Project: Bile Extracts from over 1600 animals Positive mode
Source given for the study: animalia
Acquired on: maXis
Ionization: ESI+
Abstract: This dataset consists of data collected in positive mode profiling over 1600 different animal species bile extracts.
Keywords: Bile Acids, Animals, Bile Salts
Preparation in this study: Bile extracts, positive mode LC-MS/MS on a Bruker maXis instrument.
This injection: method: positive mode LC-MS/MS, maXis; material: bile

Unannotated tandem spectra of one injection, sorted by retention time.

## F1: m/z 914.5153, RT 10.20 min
146.985	434
226.952	50
465.233	64
573.473	93
574.494	75
575.488	78
595.467	432
596.461	154
597.478	49
719.461	480
720.464	269
778.300	40
778.534	999
779.543	490
780.460	41
780.546	148
805.536	42

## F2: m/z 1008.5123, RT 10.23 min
146.986	292
147.992	49
158.966	61
164.993	47
226.958	167
595.460	47
599.509	80
621.484	174
622.505	60
693.450	43
720.406	46
720.454	56
725.553	50
740.509	51
745.472	299
746.492	138
752.521	48
764.498	52
778.538	214
779.523	66
802.407	66
802.530	86
802.580	55
803.541	97
804.560	999
805.480	131
805.557	442
806.496	77
806.566	143
807.536	45
1001.807	48
1004.078	52
1004.244	301
1005.242	702
1006.087	102
1006.256	682

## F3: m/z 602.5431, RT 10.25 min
135.006	142
158.968	46
194.123	40
200.951	60
205.003	35
226.951	58
226.976	35
272.990	42
329.218	41
602.550	999

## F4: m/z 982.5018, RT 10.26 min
146.987	436
185.081	41
328.889	40
421.236	56
573.486	63
574.481	51
595.468	273
596.471	125
597.489	41
643.806	44
719.352	41
719.466	569
720.473	168
721.466	66
745.482	52
752.535	96
778.324	49
778.402	88
778.535	999
779.407	90
779.540	713
780.468	65
780.518	146
804.548	121
805.545	71
846.553	75
847.500	59

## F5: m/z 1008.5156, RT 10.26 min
146.984	173
164.996	48
226.949	240
430.909	72
544.275	48
573.495	54
619.456	65
621.482	314
622.477	46
719.471	70
720.474	41
743.478	59
745.483	232
746.446	77
746.485	147
747.495	69
778.478	50
778.540	165
779.544	87
780.528	42
802.525	132
803.527	81
804.396	60
804.542	700
805.392	45
805.556	477
806.555	134
824.607	46
825.594	47
873.546	44
1004.248	442
1005.038	42
1005.248	999
1006.039	66
1006.250	784
1007.013	61

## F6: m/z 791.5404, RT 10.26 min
100.116	60
146.984	202
158.967	61
184.016	54
184.074	999
226.950	158
244.974	58
510.241	73
573.480	57
595.468	115
603.536	62
607.433	55
607.473	97
621.486	96
622.453	48
622.495	62
666.488	90
667.442	49
667.488	54
719.435	110
720.470	77
725.557	171
726.571	119
731.390	65
731.451	186
732.463	74
739.503	51
745.473	81
746.492	55
778.536	206
779.469	55
779.533	137
780.546	49
788.521	119
789.589	51
791.551	58

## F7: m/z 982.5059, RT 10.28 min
146.985	364
421.231	41
573.399	46
573.503	65
574.442	72
595.465	246
596.457	88
666.501	41
719.458	312
720.461	111
721.474	42
764.520	58
778.387	72
778.532	999
779.547	473
780.548	100
781.555	47
789.504	41
846.538	48

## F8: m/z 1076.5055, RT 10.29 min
146.985	208
200.956	93
226.948	175
270.982	70
294.936	59
362.910	63
420.885	62
421.221	68
469.103	75
542.109	56
543.125	53
595.469	70
617.149	82
619.472	61
621.475	131
719.462	189
745.474	273
746.432	59
746.496	130
752.528	76
753.451	60
778.527	388
779.506	111
779.544	134
802.463	68
802.532	122
803.499	75
804.433	92
804.557	999
805.398	56
805.551	413
806.561	199
807.551	65
808.589	61
872.504	65
1005.252	68

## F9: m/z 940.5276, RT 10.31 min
146.984	648
158.964	69
164.993	83
226.952	338
430.931	52
465.184	52
524.289	58
595.473	69
599.509	171
600.502	98
602.561	47
620.518	58
621.488	532
622.369	47
622.486	172
623.496	45
681.466	49
743.465	51
745.327	67
745.380	46
745.482	445
746.470	129
747.400	50
747.495	46
748.501	51
778.527	140
779.562	60
802.543	63
803.527	121
804.347	49
804.548	999
805.549	368
806.548	106
806.597	122
825.538	54
828.546	59

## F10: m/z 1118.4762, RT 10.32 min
146.987	91
158.972	45
184.072	65
226.927	47
226.956	44
301.931	44
317.245	49
595.489	109
719.434	58
719.483	102
720.456	50
721.474	49
725.568	45
745.465	73
752.509	65
765.502	40
778.539	999
779.437	55
779.537	372
780.465	46
780.543	191
804.514	58
804.576	104
805.562	55
824.587	40
846.497	77
846.541	101
847.541	58

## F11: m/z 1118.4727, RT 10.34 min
146.986	100
184.072	78
218.896	56
226.955	125
270.981	53
404.892	61
430.907	48
595.444	116
596.467	59
673.830	50
719.350	65
719.414	109
719.472	159
720.366	51
720.455	79
725.556	77
745.473	75
778.360	91
778.474	351
778.539	999
779.541	635
780.508	148
780.560	91
792.484	48
804.552	195
805.565	88
810.508	47
823.569	54
824.582	75
846.540	150
847.520	66
847.560	74
854.674	49
872.523	55
873.571	60
914.488	51

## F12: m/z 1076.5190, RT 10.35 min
146.977	104
226.906	64
226.951	276
362.938	70
430.931	78
595.470	78
599.504	55
621.468	139
693.443	61
719.442	138
720.448	61
722.488	50
725.543	50
726.556	52
740.505	50
745.448	104
745.490	190
746.482	95
752.518	60
753.531	54
778.552	431
779.555	106
780.546	118
802.546	119
803.448	55
803.538	129
804.294	55
804.430	116
804.563	999
805.478	108
805.556	594
806.508	61
806.566	206
807.542	57
807.595	71
872.574	57

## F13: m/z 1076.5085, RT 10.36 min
146.958	89
146.982	543
226.948	105
270.980	71
362.933	59
430.916	116
465.240	68
621.451	95
621.506	184
622.492	71
719.466	243
720.478	87
744.459	80
745.486	309
746.405	58
746.485	166
753.496	63
767.506	65
778.520	396
779.544	257
780.552	88
798.573	60
802.516	97
803.503	71
804.379	61
804.544	999
805.356	74
805.498	217
805.555	469
806.531	142
806.588	120
824.578	106
825.602	79
828.546	76
872.547	113
873.564	64

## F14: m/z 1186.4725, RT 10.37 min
146.977	104
184.051	69
184.075	195
362.920	57
526.971	43
595.435	73
595.494	91
596.462	64
719.366	52
719.475	219
720.391	52
745.474	92
746.479	43
753.504	58
764.523	55
765.528	47
778.368	51
778.435	99
778.529	999
779.482	171
779.535	355
780.561	78
781.554	84
784.598	47
791.566	48
804.554	322
805.413	47
805.527	82
806.540	59
824.579	59
828.562	73
846.533	133
847.466	55
847.554	74
848.540	49
854.680	47

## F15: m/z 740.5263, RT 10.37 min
109.101	59
135.018	107
146.982	572
184.076	999
185.073	57
200.947	76
226.951	114
270.987	132
313.218	54
421.213	53
427.224	65
535.465	125
557.443	227
558.441	79
559.470	76
599.505	120
613.575	57
681.440	229
740.533	110

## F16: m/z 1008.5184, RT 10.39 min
146.981	182
147.990	50
226.951	168
270.974	66
362.932	45
621.371	47
621.480	195
622.471	87
719.461	66
720.422	55
744.461	40
745.451	201
745.489	185
746.465	121
752.480	48
778.535	187
779.524	80
802.448	46
802.528	86
804.297	41
804.550	999
805.560	507
806.548	101
806.570	116
808.593	42
872.547	62
873.548	66
1005.255	58

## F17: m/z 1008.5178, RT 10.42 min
146.982	455
158.968	100
226.952	296
270.968	99
301.173	60
362.926	88
430.917	61
557.351	49
595.451	63
601.500	55
619.445	66
621.420	125
621.480	436
622.444	94
622.486	198
721.511	49
745.426	187
745.483	622
746.481	134
778.546	146
779.520	84
802.259	57
802.477	67
802.544	83
803.490	59
803.550	53
804.377	66
804.550	999
805.439	87
805.557	800
806.501	81
806.537	136
806.576	120
807.581	113
872.536	103
873.559	65

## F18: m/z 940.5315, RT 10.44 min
135.010	46
146.985	644
147.988	47
164.996	53
184.073	44
200.947	46
216.920	112
226.950	221
270.984	85
315.008	49
430.914	72
466.911	66
524.324	49
599.501	155
600.518	114
621.484	433
622.494	253
623.486	103
719.441	54
743.410	44
743.467	65
745.323	70
745.467	344
746.487	213
747.485	94
748.478	52
778.517	102
779.530	66
802.540	98
803.498	52
803.550	64
804.390	51
804.557	999
805.553	383
806.562	107
808.588	58

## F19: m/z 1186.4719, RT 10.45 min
146.981	179
184.076	71
421.232	60
474.929	60
595.460	185
622.432	60
719.351	88
719.464	166
720.424	62
745.464	125
753.534	61
766.542	58
778.415	146
778.540	999
779.369	63
779.465	181
779.523	525
780.430	54
780.548	179
782.585	73
783.539	56
804.422	118
804.464	98
804.550	310
805.481	82
805.550	146
806.553	86
807.562	62
836.510	56
846.496	165
846.543	96
847.522	65
850.553	71
888.453	52
914.507	60
1052.533	63

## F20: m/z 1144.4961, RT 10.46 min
136.119	53
146.979	70
184.053	51
184.080	351
226.954	159
263.240	53
270.982	52
362.931	59
518.306	51
573.481	64
595.474	82
621.464	76
621.497	92
719.467	165
740.546	84
745.490	306
746.451	70
746.486	141
752.505	60
752.544	62
778.453	154
778.522	448
779.424	55
779.480	116
779.541	193
802.524	110
804.543	999
805.561	330
806.574	97
810.606	79
824.538	51
846.531	60
870.543	64
872.458	73
872.550	122
873.491	60

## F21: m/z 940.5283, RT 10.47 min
146.983	493
226.951	157
270.963	79
326.983	49
362.924	53
465.210	46
466.240	49
595.442	47
599.422	45
599.461	78
599.504	121
600.516	59
619.456	57
621.423	118
621.484	375
622.487	219
623.486	65
719.460	59
743.453	71
745.360	58
745.478	440
746.402	45
746.484	214
747.488	85
778.545	56
779.537	52
802.546	61
803.542	71
804.316	60
804.385	76
804.458	129
804.549	999
805.539	457
806.551	175
868.676	82
869.694	53

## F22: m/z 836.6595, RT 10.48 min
135.007	59
146.983	197
158.966	177
184.076	327
226.949	543
270.979	52
294.947	129
300.292	56
362.924	175
430.883	57
430.922	98
485.349	60
561.469	58
567.274	55
583.469	53
584.447	92
595.458	151
596.471	165
651.449	52
653.477	71
653.520	66
654.472	55
654.579	55
655.522	50
704.625	85
706.423	58
719.449	130
720.490	55
752.491	52
778.493	125
778.543	190
778.594	121
779.484	115
779.568	151
780.449	64
836.657	999

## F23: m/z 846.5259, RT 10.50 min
146.983	940
158.959	47
465.223	46
573.482	169
574.475	117
595.463	561
596.468	366
597.448	42
597.493	43
719.461	577
720.456	173
721.470	111
778.532	999
779.420	54
779.546	423
780.491	59
780.537	156

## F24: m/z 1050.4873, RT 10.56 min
146.986	122
164.989	46
184.084	72
226.955	174
362.920	67
573.497	50
574.490	47
595.464	185
596.461	48
621.458	45
719.397	87
719.464	323
720.464	140
721.444	47
721.477	58
745.460	53
778.267	42
778.362	62
778.534	999
779.419	47
779.542	504
780.515	159
781.555	60
804.542	133
805.545	51
806.558	48
846.434	49
847.525	109
984.719	46

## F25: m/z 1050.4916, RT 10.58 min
146.986	125
226.951	180
294.938	80
421.219	44
430.922	57
466.240	45
573.502	46
574.488	44
595.469	196
596.458	77
621.494	41
719.455	314
720.462	141
778.348	69
778.540	999
779.546	460
780.461	82
780.518	154
780.563	186
781.534	46
804.544	57
805.560	67
846.472	53
846.542	41
847.527	67

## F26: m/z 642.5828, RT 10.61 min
176.013	75
200.947	60
216.911	77
262.262	69
264.269	247
283.258	179
304.938	53
314.858	58
373.243	57
437.185	60
642.576	999

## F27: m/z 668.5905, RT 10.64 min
132.965	14
135.010	17
158.968	24
177.055	15
200.942	13
226.952	20
311.293	123
312.300	29
327.221	26
414.971	13
668.590	999

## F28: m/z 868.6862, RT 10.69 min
146.984	351
158.965	107
164.996	34
226.948	108
263.217	33
298.154	43
313.027	31
362.915	46
542.235	31
599.518	137
616.523	32
619.463	69
621.483	243
622.399	35
622.492	55
668.531	42
668.609	56
739.496	47
743.474	52
745.377	46
745.478	310
746.484	108
752.526	30
753.518	31
779.532	38
798.497	31
798.570	55
800.607	30
802.534	90
803.507	47
804.411	57
804.451	49
804.554	421
805.514	56
805.560	89
868.683	999

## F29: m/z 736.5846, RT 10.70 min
146.985	142
158.969	57
184.076	75
226.946	56
535.469	57
557.447	111
668.462	49
668.599	999
669.488	68
669.516	76
669.598	442
670.603	84
671.572	41
673.497	47

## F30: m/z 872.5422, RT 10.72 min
146.983	707
158.967	291
226.950	374
263.239	50
270.975	41
362.924	64
503.330	45
524.305	52
599.434	72
599.499	291
600.515	65
601.510	41
619.472	69
620.465	50
621.321	44
621.484	713
622.489	318
668.593	97
669.592	46
745.315	44
745.477	621
746.481	276
747.485	97
778.536	53
802.544	54
803.538	53
804.398	85
804.548	999
805.553	513
806.534	80
868.448	52
868.683	455
869.573	115
869.687	584
870.595	56
870.700	210

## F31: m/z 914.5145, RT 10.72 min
146.983	446
158.968	100
164.998	61
226.948	330
227.947	41
465.238	53
573.279	41
573.472	110
574.472	57
595.469	512
596.474	277
597.482	71
642.586	58
719.321	67
719.468	398
720.458	227
721.466	72
778.404	101
778.534	999
779.535	459
780.443	46
780.552	244
850.666	48

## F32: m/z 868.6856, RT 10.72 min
146.962	30
146.985	202
158.965	46
184.078	38
201.960	23
226.891	21
226.951	57
270.979	25
502.329	46
528.270	26
595.444	28
596.435	24
597.492	23
599.468	50
599.504	54
619.473	28
620.464	26
621.391	33
621.486	235
622.483	44
668.577	37
739.485	21
743.465	63
745.311	21
745.385	38
745.468	169
746.430	29
752.508	22
798.549	23
802.533	83
803.513	28
804.391	61
804.440	55
804.547	358
805.536	68
868.682	999

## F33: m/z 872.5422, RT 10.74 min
120.990	41
146.984	921
158.967	217
226.955	331
270.982	53
298.163	50
465.246	45
599.505	208
600.481	74
619.485	105
621.478	761
622.393	56
622.490	395
623.485	66
668.600	87
745.367	43
745.481	579
746.327	52
746.473	253
747.496	70
778.554	59
802.545	65
804.397	63
804.558	999
805.557	665
806.555	137
868.489	49
868.593	112
868.696	555
869.529	83
869.697	708
870.624	99
870.704	259

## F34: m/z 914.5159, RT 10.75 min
146.983	549
158.967	68
164.997	43
226.949	242
441.220	49
573.460	74
574.496	68
595.470	306
596.477	139
642.570	56
719.473	382
720.401	41
720.470	144
721.465	68
778.382	56
778.539	999
779.538	444
780.553	124
804.564	50

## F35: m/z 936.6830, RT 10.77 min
146.986	400
147.116	46
158.961	118
226.952	309
277.053	44
362.906	57
430.902	49
463.202	44
484.330	45
599.495	81
619.483	61
621.448	167
621.486	200
622.481	85
634.423	46
743.426	45
745.489	234
746.490	92
763.496	47
778.416	47
778.539	110
779.563	145
802.539	68
803.518	70
804.553	470
805.498	102
805.547	166
826.595	62
868.373	53
868.475	61
868.530	59
868.573	113
868.691	999
869.576	44
869.692	426
870.694	242

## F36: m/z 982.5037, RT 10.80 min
146.985	296
158.968	48
226.954	243
573.482	43
595.479	227
596.484	65
719.461	224
720.464	164
721.485	43
778.539	999
779.545	428
780.536	99
804.555	61
850.684	51

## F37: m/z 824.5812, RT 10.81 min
146.957	133
146.984	999
164.992	86
184.071	159
569.461	147
570.449	83
621.499	95
623.503	80
639.489	431
640.508	222
641.517	740
642.509	315
643.523	572
644.508	167
645.476	323
686.609	92
689.620	79
692.604	82
693.453	110
719.445	106
745.478	92
752.511	85
753.534	113
763.481	254
764.478	121
765.379	83
765.416	129
765.524	498
766.491	173
766.549	106
767.468	174
767.529	393
768.514	112
769.466	119
822.561	167
824.576	248

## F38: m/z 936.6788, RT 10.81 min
146.979	302
158.965	46
226.956	264
270.983	105
573.470	44
595.484	64
597.461	44
597.502	60
599.511	61
619.458	80
621.365	76
621.492	351
622.489	61
739.485	108
745.359	44
745.472	249
746.485	98
770.880	42
778.535	129
779.495	46
798.562	48
802.471	48
802.550	158
804.436	82
804.544	536
805.428	60
805.581	110
825.593	56
868.375	42
868.560	82
868.606	154
868.686	999
869.581	80
869.681	349
870.659	115
870.699	168

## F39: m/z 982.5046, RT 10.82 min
146.985	234
226.924	47
226.951	63
270.981	41
421.236	53
573.453	59
595.404	51
595.462	197
596.449	93
719.381	54
719.460	292
720.471	130
721.485	59
778.378	75
778.536	999
779.536	406
780.474	73
780.542	102
781.545	69
846.513	56
850.677	117

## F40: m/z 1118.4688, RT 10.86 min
184.071	69
226.955	112
362.930	45
573.497	60
595.449	66
693.437	44
719.397	89
719.464	165
720.430	44
720.474	137
721.404	58
752.496	66
776.533	64
778.085	44
778.360	78
778.539	999
779.391	45
779.536	382
780.502	95
780.553	207
781.541	55
782.532	50
799.336	47
804.427	45
804.546	182
805.556	106
826.605	59
846.533	120
847.441	60
847.527	60
848.514	47
850.623	106
850.686	108
